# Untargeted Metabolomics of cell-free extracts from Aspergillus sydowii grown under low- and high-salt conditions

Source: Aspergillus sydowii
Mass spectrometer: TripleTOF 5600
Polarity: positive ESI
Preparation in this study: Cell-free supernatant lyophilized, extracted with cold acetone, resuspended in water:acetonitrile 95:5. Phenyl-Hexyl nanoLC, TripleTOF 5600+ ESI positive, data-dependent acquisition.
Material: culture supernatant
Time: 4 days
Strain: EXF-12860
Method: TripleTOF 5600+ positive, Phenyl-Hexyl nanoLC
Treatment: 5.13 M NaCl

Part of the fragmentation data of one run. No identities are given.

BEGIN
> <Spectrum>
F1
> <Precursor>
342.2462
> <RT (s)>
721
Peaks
MZ=103.0798|INT=10
MZ=116.0654|INT=9
MZ=133.0793|INT=15
MZ=177.1122|INT=5
MZ=191.1218|INT=25
MZ=199.1735|INT=5
MZ=227.1793|INT=11
MZ=239.1495|INT=10
MZ=297.1875|INT=100
MZ=301.0749|INT=4
MZ=334.7269|INT=7
MZ=342.2513|INT=88
END

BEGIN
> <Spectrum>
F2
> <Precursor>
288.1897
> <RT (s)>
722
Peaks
MZ=81.0718|INT=17
MZ=123.1164|INT=34
MZ=124.1170|INT=6
MZ=143.0930|INT=38
MZ=145.0493|INT=25
MZ=156.1039|INT=11
MZ=162.0694|INT=13
MZ=165.0954|INT=10
MZ=165.1081|INT=7
MZ=165.9008|INT=13
MZ=183.9088|INT=15
MZ=184.1329|INT=10
MZ=188.9844|INT=6
MZ=193.1350|INT=13
MZ=195.9442|INT=12
MZ=199.1409|INT=20
MZ=200.1453|INT=27
MZ=200.1674|INT=8
MZ=202.1069|INT=100
MZ=203.1093|INT=21
MZ=203.1233|INT=16
MZ=209.1341|INT=6
MZ=213.8861|INT=8
MZ=223.9639|INT=7
MZ=223.9838|INT=10
MZ=227.1339|INT=15
MZ=241.9852|INT=16
MZ=242.0024|INT=27
MZ=243.1491|INT=35
MZ=244.1493|INT=7
MZ=245.1476|INT=17
MZ=246.1484|INT=7
MZ=247.9735|INT=7
MZ=284.1852|INT=14
MZ=285.1873|INT=8
END

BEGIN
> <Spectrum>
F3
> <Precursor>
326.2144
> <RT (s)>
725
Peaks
MZ=87.0438|INT=13
MZ=87.0523|INT=2
MZ=240.1473|INT=6
MZ=281.1591|INT=41
MZ=326.2177|INT=100
END

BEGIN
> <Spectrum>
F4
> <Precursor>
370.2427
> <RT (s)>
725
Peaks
MZ=133.0878|INT=5
MZ=202.1085|INT=7
MZ=239.1481|INT=98
MZ=324.2346|INT=8
MZ=370.2429|INT=100
END

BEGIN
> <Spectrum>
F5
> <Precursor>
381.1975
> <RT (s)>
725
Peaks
MZ=123.1155|INT=6
MZ=143.0924|INT=4
MZ=144.0768|INT=5
MZ=162.0881|INT=14
MZ=186.0884|INT=13
MZ=188.1266|INT=100
MZ=202.1045|INT=19
MZ=222.1124|INT=59
MZ=234.1758|INT=4
MZ=245.1523|INT=8
MZ=279.1737|INT=26
MZ=299.1736|INT=21
MZ=302.1876|INT=4
MZ=321.1779|INT=14
MZ=324.2253|INT=5
MZ=334.7267|INT=5
MZ=345.1808|INT=41
MZ=363.1961|INT=20
END

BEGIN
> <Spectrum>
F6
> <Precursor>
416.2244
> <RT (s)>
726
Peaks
MZ=123.1160|INT=16
MZ=145.0442|INT=5
MZ=159.0661|INT=14
MZ=176.0957|INT=5
MZ=202.1059|INT=26
MZ=216.1238|INT=100
MZ=298.1828|INT=5
MZ=371.2458|INT=8
END

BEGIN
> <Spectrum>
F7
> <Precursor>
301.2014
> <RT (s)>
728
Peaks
MZ=86.0968|INT=7
MZ=193.1377|INT=4
MZ=194.1403|INT=8
MZ=239.0800|INT=4
MZ=283.1078|INT=100
END

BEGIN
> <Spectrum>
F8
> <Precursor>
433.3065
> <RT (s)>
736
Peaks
MZ=89.0603|INT=11
MZ=133.0847|INT=23
MZ=134.0887|INT=14
MZ=177.1109|INT=14
MZ=178.1135|INT=9
MZ=222.1415|INT=4
MZ=299.0638|INT=4
MZ=328.2011|INT=4
MZ=345.0756|INT=5
MZ=372.2309|INT=8
MZ=416.2557|INT=100
END

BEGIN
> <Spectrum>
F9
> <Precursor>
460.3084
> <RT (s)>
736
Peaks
MZ=89.0602|INT=15
MZ=133.0856|INT=29
MZ=177.1109|INT=23
MZ=221.1374|INT=6
MZ=265.1715|INT=6
MZ=327.1935|INT=5
MZ=371.2211|INT=10
MZ=415.2499|INT=100
MZ=460.3103|INT=78
END

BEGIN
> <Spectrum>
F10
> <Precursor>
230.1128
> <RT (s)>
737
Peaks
MZ=142.9404|INT=5
MZ=146.9733|INT=6
MZ=160.9519|INT=14
MZ=184.0467|INT=7
MZ=188.9846|INT=40
MZ=194.0939|INT=10
MZ=212.1062|INT=100
END

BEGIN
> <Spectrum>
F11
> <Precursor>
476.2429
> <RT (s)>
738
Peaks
MZ=123.1164|INT=2
MZ=159.0624|INT=1
MZ=216.1225|INT=29
MZ=242.1369|INT=1
MZ=244.1146|INT=4
MZ=262.1273|INT=24
MZ=344.1952|INT=1
MZ=476.2469|INT=100
END

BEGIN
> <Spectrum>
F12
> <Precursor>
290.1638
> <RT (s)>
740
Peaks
MZ=81.0720|INT=8
MZ=123.1166|INT=28
MZ=143.0936|INT=32
MZ=145.0472|INT=9
MZ=156.1004|INT=4
MZ=159.0640|INT=6
MZ=162.0751|INT=7
MZ=169.0977|INT=5
MZ=184.1332|INT=13
MZ=190.1248|INT=10
MZ=193.1375|INT=11
MZ=202.1059|INT=75
MZ=216.1210|INT=24
MZ=227.1384|INT=15
MZ=227.7495|INT=4
MZ=228.1267|INT=6
MZ=234.1634|INT=4
MZ=243.1457|INT=17
MZ=245.1473|INT=20
MZ=247.7672|INT=12
MZ=250.1539|INT=17
MZ=256.8258|INT=9
MZ=267.1724|INT=5
MZ=271.1708|INT=5
MZ=284.1835|INT=15
MZ=284.6868|INT=3
MZ=290.1624|INT=100
END

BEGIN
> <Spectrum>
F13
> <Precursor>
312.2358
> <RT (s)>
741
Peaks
MZ=89.0642|INT=5
MZ=117.0894|INT=12
MZ=131.0727|INT=25
MZ=133.0805|INT=9
MZ=161.1126|INT=10
MZ=175.0854|INT=29
MZ=175.1015|INT=11
MZ=177.1001|INT=11
MZ=220.0090|INT=12
MZ=253.0234|INT=13
MZ=266.0494|INT=9
MZ=267.1833|INT=100
MZ=294.1291|INT=19
MZ=294.1521|INT=5
MZ=312.2327|INT=84
END

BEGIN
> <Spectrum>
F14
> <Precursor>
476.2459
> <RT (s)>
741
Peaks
MZ=123.1139|INT=3
MZ=159.0690|INT=2
MZ=204.0845|INT=3
MZ=216.1214|INT=15
MZ=244.1151|INT=7
MZ=262.1279|INT=34
MZ=270.1305|INT=3
MZ=476.2466|INT=100
END

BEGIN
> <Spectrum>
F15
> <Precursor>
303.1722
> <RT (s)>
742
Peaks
MZ=82.0266|INT=8
MZ=85.0638|INT=3
MZ=122.0542|INT=15
MZ=123.1189|INT=15
MZ=145.0501|INT=6
MZ=148.0732|INT=3
MZ=156.0986|INT=3
MZ=183.1444|INT=3
MZ=193.1489|INT=4
MZ=202.1052|INT=59
MZ=203.1207|INT=49
MZ=211.1449|INT=17
MZ=216.1196|INT=9
MZ=228.1161|INT=4
MZ=238.1714|INT=10
MZ=250.1566|INT=4
MZ=257.1728|INT=5
MZ=272.1688|INT=10
MZ=284.1780|INT=6
MZ=285.1014|INT=9
MZ=285.1202|INT=17
MZ=285.1849|INT=6
MZ=303.1759|INT=100
END

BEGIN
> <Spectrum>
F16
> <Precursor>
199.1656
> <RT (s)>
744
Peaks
MZ=69.0715|INT=34
MZ=71.0556|INT=4
MZ=111.0410|INT=5
MZ=111.1159|INT=100
MZ=125.0923|INT=6
MZ=139.0766|INT=10
MZ=153.0519|INT=16
MZ=157.0635|INT=4
MZ=157.9741|INT=19
MZ=190.0546|INT=5
MZ=199.1667|INT=26
END

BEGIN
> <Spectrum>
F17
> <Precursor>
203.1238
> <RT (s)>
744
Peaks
MZ=83.0849|INT=5
MZ=111.0802|INT=7
MZ=129.0665|INT=5
MZ=139.0732|INT=35
MZ=157.0322|INT=9
MZ=157.0854|INT=4
MZ=157.1148|INT=6
MZ=157.1264|INT=4
MZ=168.0721|INT=11
MZ=168.0827|INT=8
MZ=185.1164|INT=100
MZ=186.0829|INT=12
MZ=203.1199|INT=36
END

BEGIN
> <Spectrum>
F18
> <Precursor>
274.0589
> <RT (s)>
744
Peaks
MZ=81.0710|INT=13
MZ=102.0929|INT=27
MZ=123.1153|INT=41
MZ=139.9882|INT=7
MZ=143.0941|INT=36
MZ=145.0492|INT=24
MZ=146.0467|INT=7
MZ=158.9727|INT=11
MZ=160.9907|INT=9
MZ=162.0712|INT=8
MZ=167.0655|INT=10
MZ=168.0717|INT=56
MZ=184.1333|INT=11
MZ=186.0837|INT=32
MZ=190.1256|INT=12
MZ=193.1367|INT=22
MZ=194.1434|INT=8
MZ=200.0048|INT=17
MZ=200.0173|INT=7
MZ=202.1077|INT=90
MZ=203.1113|INT=7
MZ=214.9994|INT=24
MZ=227.1337|INT=9
MZ=228.0421|INT=7
MZ=229.0311|INT=14
MZ=233.0050|INT=30
MZ=233.1228|INT=100
MZ=243.1494|INT=21
MZ=245.1450|INT=17
MZ=245.1591|INT=13
MZ=255.0312|INT=7
MZ=256.0275|INT=10
MZ=256.0420|INT=46
MZ=256.1297|INT=14
MZ=256.8245|INT=10
MZ=271.1767|INT=7
END

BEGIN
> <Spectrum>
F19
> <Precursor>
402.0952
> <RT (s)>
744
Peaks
MZ=184.0176|INT=5
MZ=202.1127|INT=8
MZ=246.0168|INT=6
MZ=253.9975|INT=5
MZ=266.0331|INT=5
MZ=285.2015|INT=5
MZ=310.0579|INT=5
MZ=310.0908|INT=7
MZ=338.0667|INT=5
MZ=338.0869|INT=5
MZ=340.1004|INT=7
MZ=356.0968|INT=30
MZ=384.0865|INT=100
MZ=385.2422|INT=8
MZ=402.0973|INT=43
END

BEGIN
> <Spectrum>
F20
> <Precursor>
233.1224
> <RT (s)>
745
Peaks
MZ=75.0264|INT=11
MZ=113.9671|INT=9
MZ=128.9396|INT=5
MZ=128.9518|INT=22
MZ=129.0762|INT=7
MZ=141.9593|INT=17
MZ=143.0061|INT=11
MZ=145.9634|INT=5
MZ=155.1178|INT=10
MZ=157.0805|INT=8
MZ=183.1116|INT=100
MZ=184.1163|INT=8
MZ=185.1064|INT=17
MZ=186.9872|INT=4
MZ=187.0031|INT=17
MZ=215.1852|INT=9
END

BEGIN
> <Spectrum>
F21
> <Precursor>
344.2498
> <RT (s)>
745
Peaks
MZ=86.0983|INT=22
MZ=143.0902|INT=8
MZ=185.1635|INT=71
MZ=195.1121|INT=15
MZ=213.1573|INT=100
MZ=231.1658|INT=7
MZ=246.1373|INT=11
MZ=246.1499|INT=7
MZ=282.0585|INT=19
END

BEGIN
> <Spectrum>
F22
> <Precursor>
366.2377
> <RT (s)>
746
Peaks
MZ=81.0679|INT=7
MZ=102.0887|INT=79
MZ=123.1212|INT=13
MZ=124.1177|INT=4
MZ=170.1590|INT=38
MZ=173.1247|INT=5
MZ=184.1337|INT=32
MZ=193.1390|INT=100
MZ=202.1166|INT=11
MZ=216.1166|INT=23
MZ=234.1758|INT=18
MZ=246.1831|INT=6
MZ=278.1607|INT=59
MZ=279.1127|INT=20
MZ=284.1826|INT=20
MZ=284.6959|INT=20
MZ=286.1558|INT=13
MZ=293.1889|INT=27
MZ=302.1891|INT=20
MZ=317.8797|INT=90
MZ=318.2108|INT=87
MZ=319.1584|INT=14
MZ=334.7236|INT=14
MZ=345.2119|INT=15
MZ=345.8971|INT=80
MZ=348.2020|INT=22
END

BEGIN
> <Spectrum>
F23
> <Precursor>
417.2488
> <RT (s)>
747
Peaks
MZ=123.1163|INT=7
MZ=124.1195|INT=6
MZ=159.0639|INT=7
MZ=176.0911|INT=5
MZ=207.0611|INT=30
MZ=216.1218|INT=100
MZ=217.1255|INT=100
MZ=242.1413|INT=5
MZ=243.1404|INT=5
MZ=299.2038|INT=5
END

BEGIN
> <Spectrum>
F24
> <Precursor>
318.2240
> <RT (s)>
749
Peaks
MZ=132.0795|INT=3
MZ=144.0785|INT=6
MZ=159.0901|INT=19
MZ=170.0571|INT=3
MZ=199.1310|INT=48
MZ=272.1660|INT=3
MZ=273.1617|INT=8
MZ=301.1530|INT=62
MZ=318.2256|INT=100
END

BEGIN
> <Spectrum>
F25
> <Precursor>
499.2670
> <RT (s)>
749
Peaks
MZ=83.0476|INT=4
MZ=87.0432|INT=17
MZ=89.0611|INT=27
MZ=99.0454|INT=14
MZ=111.0441|INT=16
MZ=125.0565|INT=6
MZ=129.0479|INT=6
MZ=131.0713|INT=8
MZ=133.0859|INT=55
MZ=137.0645|INT=4
MZ=151.0979|INT=9
MZ=155.0692|INT=36
MZ=173.0801|INT=12
MZ=175.1008|INT=4
MZ=177.1108|INT=21
MZ=195.1198|INT=13
MZ=199.0921|INT=15
MZ=217.1052|INT=5
MZ=239.1517|INT=16
MZ=243.1230|INT=12
MZ=257.1320|INT=7
MZ=261.1273|INT=6
MZ=261.1415|INT=12
MZ=283.1755|INT=4
MZ=287.1545|INT=8
MZ=301.1528|INT=7
MZ=305.1561|INT=25
MZ=331.1763|INT=4
MZ=345.1964|INT=4
MZ=349.1852|INT=8
MZ=379.1023|INT=10
MZ=393.1991|INT=5
MZ=411.2166|INT=9
MZ=411.2368|INT=4
MZ=455.2415|INT=6
MZ=499.2679|INT=100
END

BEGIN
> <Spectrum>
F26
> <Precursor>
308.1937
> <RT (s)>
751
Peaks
MZ=74.0618|INT=3
MZ=118.0894|INT=6
MZ=123.1186|INT=11
MZ=143.0928|INT=4
MZ=143.0989|INT=4
MZ=144.0532|INT=2
MZ=145.0483|INT=5
MZ=149.1062|INT=6
MZ=159.0728|INT=2
MZ=173.0247|INT=2
MZ=174.0200|INT=3
MZ=176.0845|INT=3
MZ=179.1221|INT=23
MZ=195.1330|INT=2
MZ=200.1679|INT=4
MZ=201.1292|INT=5
MZ=201.9955|INT=2
MZ=202.1091|INT=28
MZ=216.1229|INT=12
MZ=218.1390|INT=2
MZ=219.9980|INT=4
MZ=239.1734|INT=3
MZ=244.1200|INT=2
MZ=245.1369|INT=8
MZ=250.1562|INT=8
MZ=261.9556|INT=2
MZ=262.0146|INT=6
MZ=262.1246|INT=3
MZ=273.1284|INT=3
MZ=280.1637|INT=3
MZ=285.1922|INT=6
MZ=290.0914|INT=2
MZ=290.1063|INT=6
MZ=290.1419|INT=6
MZ=290.1688|INT=3
MZ=308.1919|INT=100
END

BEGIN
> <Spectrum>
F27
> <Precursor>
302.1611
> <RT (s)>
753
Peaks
MZ=85.0323|INT=8
MZ=85.0668|INT=6
MZ=102.0903|INT=17
MZ=121.0629|INT=7
MZ=123.1170|INT=30
MZ=129.0525|INT=24
MZ=145.0513|INT=44
MZ=147.0657|INT=43
MZ=162.0706|INT=14
MZ=163.0611|INT=17
MZ=165.0715|INT=6
MZ=165.0793|INT=40
MZ=171.1123|INT=13
MZ=172.0969|INT=25
MZ=188.9922|INT=12
MZ=189.1154|INT=7
MZ=202.1030|INT=42
MZ=202.1147|INT=22
MZ=209.9346|INT=10
MZ=214.0296|INT=8
MZ=215.0311|INT=8
MZ=226.0377|INT=5
MZ=240.0867|INT=8
MZ=244.0554|INT=8
MZ=248.0921|INT=8
MZ=250.1564|INT=8
MZ=256.1238|INT=14
MZ=267.1178|INT=6
MZ=272.0809|INT=9
MZ=284.1095|INT=100
MZ=284.1300|INT=12
MZ=284.1609|INT=15
MZ=284.1841|INT=9
MZ=284.2085|INT=6
MZ=285.1312|INT=40
MZ=285.1494|INT=24
END

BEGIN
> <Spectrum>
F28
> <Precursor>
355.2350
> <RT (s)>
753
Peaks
MZ=67.0583|INT=5
MZ=73.0496|INT=18
MZ=81.0718|INT=7
MZ=89.0616|INT=10
MZ=123.1176|INT=26
MZ=133.0860|INT=15
MZ=143.0973|INT=14
MZ=145.0443|INT=12
MZ=177.1104|INT=15
MZ=184.1306|INT=8
MZ=202.1097|INT=58
MZ=203.1103|INT=8
MZ=211.1424|INT=14
MZ=243.1372|INT=9
MZ=245.1509|INT=6
MZ=246.1614|INT=5
MZ=256.1441|INT=5
MZ=266.9963|INT=100
MZ=267.0733|INT=5
MZ=281.0472|INT=10
MZ=281.0649|INT=6
MZ=284.1894|INT=20
MZ=284.8571|INT=15
MZ=285.1802|INT=15
MZ=285.1972|INT=6
MZ=297.6936|INT=6
MZ=309.1861|INT=15
MZ=319.1612|INT=8
MZ=326.2205|INT=6
MZ=327.2002|INT=48
MZ=334.7141|INT=20
MZ=337.1661|INT=6
MZ=341.2471|INT=11
MZ=351.2211|INT=9
MZ=355.2375|INT=18
END

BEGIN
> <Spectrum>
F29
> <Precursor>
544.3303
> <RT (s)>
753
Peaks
MZ=87.0470|INT=4
MZ=99.0470|INT=4
MZ=133.0815|INT=8
MZ=177.1163|INT=6
MZ=195.1196|INT=8
MZ=199.0919|INT=4
MZ=243.1305|INT=12
MZ=261.1335|INT=12
MZ=305.1618|INT=13
MZ=331.1763|INT=5
MZ=349.1763|INT=5
MZ=411.2271|INT=8
MZ=455.2349|INT=27
MZ=498.2193|INT=11
MZ=498.2445|INT=17
MZ=499.2658|INT=100
MZ=499.2951|INT=18
MZ=499.3189|INT=7
END

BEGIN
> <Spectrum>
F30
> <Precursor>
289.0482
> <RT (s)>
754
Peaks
MZ=81.0713|INT=11
MZ=85.0641|INT=6
MZ=102.0895|INT=10
MZ=123.1166|INT=42
MZ=143.0945|INT=39
MZ=144.0628|INT=6
MZ=145.0476|INT=19
MZ=156.1044|INT=6
MZ=159.0711|INT=4
MZ=162.0723|INT=10
MZ=184.1324|INT=11
MZ=190.1253|INT=14
MZ=193.1385|INT=17
MZ=202.1065|INT=100
MZ=203.1017|INT=12
MZ=203.1160|INT=6
MZ=216.1132|INT=9
MZ=216.1296|INT=10
MZ=227.1393|INT=18
MZ=228.1340|INT=11
MZ=243.1495|INT=20
MZ=245.1500|INT=34
MZ=250.1581|INT=9
MZ=261.8373|INT=7
MZ=265.1698|INT=10
MZ=284.1906|INT=20
END
